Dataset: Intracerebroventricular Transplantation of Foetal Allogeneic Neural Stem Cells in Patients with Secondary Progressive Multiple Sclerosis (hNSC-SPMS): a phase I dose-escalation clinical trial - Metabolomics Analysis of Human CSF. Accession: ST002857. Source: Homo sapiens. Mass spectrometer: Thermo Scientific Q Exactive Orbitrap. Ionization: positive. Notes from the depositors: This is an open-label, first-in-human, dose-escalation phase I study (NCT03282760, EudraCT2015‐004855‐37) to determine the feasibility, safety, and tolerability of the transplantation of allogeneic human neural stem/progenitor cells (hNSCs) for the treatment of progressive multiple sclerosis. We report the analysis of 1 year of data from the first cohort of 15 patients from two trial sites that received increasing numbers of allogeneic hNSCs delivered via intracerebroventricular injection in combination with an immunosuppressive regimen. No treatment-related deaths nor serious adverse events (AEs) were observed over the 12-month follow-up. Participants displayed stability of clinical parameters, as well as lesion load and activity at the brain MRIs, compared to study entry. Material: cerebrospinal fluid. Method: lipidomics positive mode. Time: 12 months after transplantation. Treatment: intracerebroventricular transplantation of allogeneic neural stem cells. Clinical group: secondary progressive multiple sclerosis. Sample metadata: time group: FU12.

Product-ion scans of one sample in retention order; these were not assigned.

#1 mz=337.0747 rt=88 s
110.848	54
112.858	52
183.179	57
337.075	100

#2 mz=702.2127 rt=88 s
74.900	49
222.055	72
355.073	100
565.143	73
565.245	87
649.478	84
661.436	73

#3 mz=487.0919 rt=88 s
102.889	47
170.822	42
452.434	55
487.093	100

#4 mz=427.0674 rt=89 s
155.111	84
231.920	95
235.030	91
308.778	100

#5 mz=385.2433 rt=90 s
92.221	21
98.339	22
121.473	23
133.422	27
175.045	100

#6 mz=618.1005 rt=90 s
52.543	67
52.739	59
53.156	70
57.628	61
59.870	62
62.677	72
92.161	100
93.617	77
250.747	82
270.085	82
311.052	84

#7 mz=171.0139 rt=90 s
72.045	49
81.960	39
89.072	100
94.899	46

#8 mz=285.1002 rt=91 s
57.071	5
71.086	7
97.101	4
103.861	4
224.068	5
225.043	100
225.062	56
226.044	7
227.021	15
227.040	95
229.001	6
229.021	9
242.044	4
261.029	6

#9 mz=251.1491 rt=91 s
135.081	4
137.018	1
149.045	13
167.056	100
169.035	5
209.103	20

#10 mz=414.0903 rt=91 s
54.843	18
60.073	20
72.629	20
74.308	20
123.814	27
132.625	23
186.961	25
189.337	22
414.092	100

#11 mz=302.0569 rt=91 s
150.021	11
195.840	9
224.974	12
226.043	14
302.061	100

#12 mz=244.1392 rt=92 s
101.009	7
119.019	100
124.025	3
137.030	69
142.035	63
160.045	25
161.044	4
161.066	77
170.811	2
175.960	2
179.076	74
184.082	5
226.062	5
228.041	8

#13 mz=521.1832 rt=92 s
59.061	100
140.083	4
194.031	4
378.296	4

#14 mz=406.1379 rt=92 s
57.951	65
70.072	80
195.207	95
288.942	85
338.043	82
372.343	100
382.072	85

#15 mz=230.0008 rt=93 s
52.786	60
60.135	85
65.608	74
96.164	82
120.406	74
126.456	90
140.882	85
170.055	100

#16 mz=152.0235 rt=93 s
70.082	70
80.026	82
80.084	71
97.055	100

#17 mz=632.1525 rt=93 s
53.908	68
97.907	77
126.151	94
305.738	100
344.980	99
402.969	96
421.205	93
459.018	94

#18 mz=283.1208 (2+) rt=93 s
91.058	1
207.032	2
223.064	55
225.043	100
227.022	12
268.978	1
285.007	2
285.029	4
301.059	20

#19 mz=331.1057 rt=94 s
83.893	44
140.845	58
156.060	47
222.949	48
229.002	70
247.012	100

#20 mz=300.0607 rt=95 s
50.029	1
91.058	3
266.020	1
282.051	3
284.030	4
284.055	2
285.031	2
286.029	12
300.062	100

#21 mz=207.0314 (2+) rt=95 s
50.053	2
58.400	3
59.877	2
64.355	3
79.195	3
90.547	3
125.699	3
140.616	3
167.055	14
225.043	100
227.022	21

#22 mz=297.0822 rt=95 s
52.033	1
62.015	2
73.048	17
91.058	19
225.042	14
265.019	5
266.999	17
281.051	32
281.080	2
283.030	100

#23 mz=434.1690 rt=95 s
58.046	78
61.984	67
91.058	95
95.029	78
96.886	83
158.897	81
163.081	95
219.026	93
398.472	100

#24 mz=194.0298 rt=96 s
56.985	15
90.120	16
169.052	22
170.037	39
170.054	66
171.015	44
171.032	100
171.048	24
172.030	21
189.026	16

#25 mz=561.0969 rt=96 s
51.360	59
56.909	68
62.311	67
73.664	77
85.753	74
92.699	82
175.016	83
175.648	100
455.389	85

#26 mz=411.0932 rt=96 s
67.916	1
87.938	2
333.310	2
363.906	2
369.680	2
411.094	100

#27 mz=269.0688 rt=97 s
104.993	35
149.046	11
167.055	61
167.795	8
209.102	18
219.808	8
227.022	100
227.041	16
229.002	56
247.012	23

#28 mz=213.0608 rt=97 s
61.990	15
74.081	14
171.014	69
171.032	100

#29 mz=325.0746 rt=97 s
102.087	10
249.202	11
285.010	19
302.060	100
315.121	13

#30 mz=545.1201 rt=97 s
52.875	62
54.667	63
56.628	62
61.645	78
66.296	67
79.355	95
92.800	75
130.994	100
155.117	76
191.337	80
284.430	88
345.016	93

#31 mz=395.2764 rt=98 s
55.905	7
209.119	9
223.130	10
355.974	8
364.334	9
395.276	100

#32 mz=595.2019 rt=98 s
59.061	100
74.887	59
77.957	63
89.936	64
148.948	70
372.906	76
443.993	83

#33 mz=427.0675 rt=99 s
75.948	78
84.710	74
118.790	100
209.560	97
239.842	82

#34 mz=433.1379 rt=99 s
58.893	11
62.983	24
73.048	30
91.058	100
123.856	13
235.842	12
336.368	13
342.997	17
344.975	27
346.974	16
359.026	37
419.153	14

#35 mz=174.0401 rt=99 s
62.677	18
67.897	17
71.210	14
114.190	20
132.663	18
169.036	100

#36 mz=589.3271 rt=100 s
56.972	20
59.061	100
79.890	19
97.969	27
133.859	23
155.042	27
244.873	24

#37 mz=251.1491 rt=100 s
135.081	1
149.045	12
167.055	100
169.034	3
191.092	1
209.103	19
228.021	1
230.001	1

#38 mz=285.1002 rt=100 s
91.102	3
125.920	2
209.029	4
224.063	4
225.043	100
225.062	52
226.043	8
227.021	16
227.040	100
229.001	5
229.020	7
268.980	4
270.979	3
277.790	3

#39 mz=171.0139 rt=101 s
72.045	50
89.072	100
94.879	39
118.957	36
126.092	37
137.999	35
168.133	33
171.015	42

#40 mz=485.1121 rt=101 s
113.140	2
175.025	2
209.117	2
410.382	2
485.113	100

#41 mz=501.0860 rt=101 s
59.506	86
73.485	88
137.913	100
141.835	97

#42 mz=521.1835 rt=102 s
59.061	100
73.010	6
149.808	6
167.055	10
198.861	7
299.061	10

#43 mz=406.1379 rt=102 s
60.038	82
197.857	93
291.762	99
402.205	100

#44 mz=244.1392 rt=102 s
101.003	2
101.009	10
119.019	100
137.030	69
142.035	64
160.046	30
161.066	83
179.053	3
179.076	77
184.082	4

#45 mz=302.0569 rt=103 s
50.040	13
226.044	29
230.735	18
302.061	100

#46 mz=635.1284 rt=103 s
107.103	71
147.881	61
174.001	66
312.691	75
400.245	82
464.189	70
635.130	100

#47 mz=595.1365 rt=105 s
59.061	75
274.881	51
299.061	100
376.063	58

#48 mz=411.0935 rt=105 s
59.890	5
76.041	5
129.955	6
171.792	6
249.180	7
335.300	7
371.909	6
411.094	100

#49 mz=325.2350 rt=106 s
60.065	34
269.941	49
293.294	49
302.059	100

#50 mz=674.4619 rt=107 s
61.086	44
111.041	47
186.915	50
267.122	100
310.328	51
323.185	81
343.813	53
470.348	50
667.192	67

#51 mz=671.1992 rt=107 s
50.070	16
55.070	23
59.061	100
139.928	21
147.184	22
331.356	27
650.348	22

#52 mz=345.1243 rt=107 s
63.976	12
78.918	14
82.989	14
104.993	41
109.899	14
135.954	15
225.043	15
261.030	100
268.978	21
280.930	17
303.057	28
320.375	19

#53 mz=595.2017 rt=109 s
59.061	100

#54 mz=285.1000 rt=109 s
59.951	2
110.875	2
224.064	2
225.043	100
225.062	38
226.044	5
227.021	20
227.041	63
229.001	5
229.020	6
245.032	3
247.012	3
268.978	15
270.956	3

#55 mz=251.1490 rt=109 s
135.081	2
149.045	11
167.056	100
169.035	3
202.993	1
209.102	19
228.021	3
230.002	4

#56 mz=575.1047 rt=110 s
52.053	60
59.021	66
75.035	58
297.028	100
388.824	83
500.178	79
553.088	80

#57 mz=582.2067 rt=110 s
62.983	100
117.044	60
223.778	59
268.242	48
343.699	51
542.117	75

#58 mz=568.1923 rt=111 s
91.058	100
96.946	72
105.974	83
192.011	77
253.717	86
355.068	93
550.742	95

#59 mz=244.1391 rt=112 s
60.989	2
101.009	12
119.019	100
130.974	2
137.030	63
142.035	60
160.046	34
161.066	88
179.076	69
226.062	4
228.040	10

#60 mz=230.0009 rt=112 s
145.908	98
174.138	100
181.194	91

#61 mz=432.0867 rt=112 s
53.110	21
54.801	21
56.679	22
66.496	26
69.832	24
91.058	100
104.606	25
130.558	24
149.244	27
362.025	35

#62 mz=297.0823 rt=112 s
73.048	14
91.058	17
101.991	2
113.839	2
134.081	2
179.085	2
179.819	2
225.043	12
265.021	5
266.999	17
281.051	32
283.030	100

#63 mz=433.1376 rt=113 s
62.054	17
73.048	33
91.058	100
129.039	18
209.255	20
210.162	21
245.900	20
342.997	26
344.976	25
404.972	22

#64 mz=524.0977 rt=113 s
50.991	27
91.058	100
92.073	32
112.868	43
127.936	29
160.096	46
210.961	36
397.014	39
419.994	40

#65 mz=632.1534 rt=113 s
59.943	56
91.058	76
131.905	54
348.969	63
359.030	100
463.734	64
463.811	56
578.086	64

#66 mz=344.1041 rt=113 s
61.898	10
126.997	13
259.261	12
286.010	19
301.060	18
302.060	100

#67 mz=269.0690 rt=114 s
52.048	7
104.993	30
167.056	51
193.951	10
209.103	19
211.148	9
227.022	100
227.041	15
229.001	35
247.013	26

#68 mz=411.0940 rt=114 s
61.090	52
75.500	53
91.677	56
110.575	60
131.449	53
185.687	64
220.539	59
245.261	57
248.467	62
411.092	100

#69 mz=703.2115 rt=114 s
82.117	74
146.857	75
499.338	88
634.402	100

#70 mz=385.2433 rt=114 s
126.115	29
175.045	100
221.769	26
287.237	27

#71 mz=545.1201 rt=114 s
67.066	55
342.812	72
386.398	76
438.448	68
469.070	100
485.098	75
507.393	63

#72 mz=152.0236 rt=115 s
60.398	89
70.502	96
99.479	99
102.482	100

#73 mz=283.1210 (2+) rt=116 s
91.058	1
207.032	3
223.064	54
225.043	100
227.022	11
268.974	1
285.008	3
285.029	3
301.059	18

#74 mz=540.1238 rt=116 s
73.048	16
91.058	100
92.057	11
167.056	24
223.063	14
227.040	10
285.009	15
287.008	20
299.063	16
302.061	10
356.069	10
357.070	15
358.069	19
418.994	58

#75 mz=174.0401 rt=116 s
83.303	15
90.776	15
120.917	16
151.024	19
169.035	100

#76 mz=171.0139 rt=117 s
72.045	76
89.072	100
128.107	53
171.014	71

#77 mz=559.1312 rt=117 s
69.090	4
91.058	15
159.148	4
217.163	5
225.060	5
367.441	5
530.551	5
534.136	5
559.132	100

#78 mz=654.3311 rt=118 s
58.983	35
165.031	41
233.185	37
276.169	47
312.919	45
349.866	40
450.815	41
524.140	47
581.242	100

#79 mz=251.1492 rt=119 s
135.080	2
149.045	14
167.055	100
169.035	4
191.093	1
209.102	19
228.022	1
230.002	2

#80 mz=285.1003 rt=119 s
57.071	2
73.015	3
209.030	3
224.065	4
225.043	100
225.062	40
226.044	8
227.021	20
227.041	92
229.000	5
229.020	9
246.194	2
247.011	5
268.978	7

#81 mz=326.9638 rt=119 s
72.020	43
89.927	44
189.003	47
225.043	100
268.978	70

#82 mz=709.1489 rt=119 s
242.123	78
293.745	80
354.721	78
638.094	74
709.151	100

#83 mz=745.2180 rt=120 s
59.061	100
99.123	27
119.159	32
121.861	31
200.221	30
410.736	40
554.118	35
616.562	37

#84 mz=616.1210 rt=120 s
50.899	71
186.112	100
400.838	91
452.218	91

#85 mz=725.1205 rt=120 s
102.071	81
124.163	89
134.891	84
215.821	81
414.024	83
443.948	100

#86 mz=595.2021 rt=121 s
59.061	100
91.058	7
225.868	3
299.061	7
539.982	3
545.257	3
577.218	3

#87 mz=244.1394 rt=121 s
101.009	7
119.019	100
137.029	63
142.035	56
160.045	25
161.041	4
161.066	76
179.052	4
179.076	69
184.082	5
202.093	4
202.965	3
226.061	4
228.041	9

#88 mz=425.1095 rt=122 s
100.002	33
135.148	32
178.933	36
190.080	34
425.107	100

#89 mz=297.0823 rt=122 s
73.048	12
91.058	22
127.899	3
225.043	11
237.080	3
256.267	4
265.021	3
266.999	20
281.051	27
283.030	100

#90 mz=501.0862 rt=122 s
95.885	71
228.201	80
402.931	83
417.945	100
473.372	98

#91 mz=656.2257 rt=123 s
52.278	69
60.553	83
64.469	82
74.753	68
83.680	91
112.146	77
165.120	100
188.537	88
430.385	85
